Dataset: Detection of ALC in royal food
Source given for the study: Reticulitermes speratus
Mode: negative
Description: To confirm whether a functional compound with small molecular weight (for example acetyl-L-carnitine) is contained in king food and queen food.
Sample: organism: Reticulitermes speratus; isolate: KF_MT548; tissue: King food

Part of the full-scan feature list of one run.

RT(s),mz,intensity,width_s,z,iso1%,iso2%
10,214.9703,2.5e5,5,-,-,-
10,398.9847,2.5e5,8,-,-,-
10,269.0886,2.2e5,10,-,-,-
10,164.9266,2.2e5,10,-,-,-
10,408.9568,2.2e5,10,-,-,-
10,208.9532,2.1e5,8,-,-,-
10,117.0182,2.0e5,10,-,-,-
10,313.0525,2.0e5,7,-,-,-
10,377.0864,2.0e5,8,-,-,-
10,449.0284,2.0e5,7,-,-,-
10,194.9642,1.9e5,7,-,-,-
10,284.9557,1.9e5,7,-,-,-
10,171.0656,1.9e5,12,-,-,-
10,217.0118,1.8e5,7,-,-,-
10,104.9527,1.6e5,7,-,-,-
10,466.9718,1.6e5,8,-,-,-
10,187.0971,1.5e5,12,-,-,-
10,202.0380,1.4e5,7,-,-,-
10,114.0233,1.3e5,8,-,-,-
10,195.1022,1.3e5,8,-,-,-
10,534.9590,1.3e5,8,-,-,-
10,137.0347,1.2e5,8,-,-,-
10,517.0147,1.2e5,7,-,-,-
10,186.9140,1.2e5,10,-,-,-
10,178.9935,1.2e5,10,-,-,-
10,168.9483,1.2e5,8,-,-,-
10,193.0866,1.2e5,8,-,-,-
10,173.0812,1.2e5,8,-,-,-
10,196.9433,1.2e5,10,-,-,-
10,188.0607,1.2e5,7,-,-,-
10,172.9851,1.1e5,8,-,-,-
10,341.1610,1.1e5,10,-,-,-
10,167.0204,1.1e5,8,-,-,-
10,286.9127,1.1e5,5,-,-,-
10,131.0703,1.0e5,10,-,-,-
10,168.9987,1.0e5,10,-,-,-
10,254.9764,1.0e5,13,-,-,-
10,420.9310,9.9e4,13,-,-,-
10,196.0224,9.5e4,10,-,-,-
10,368.9002,9.2e4,8,-,-,-
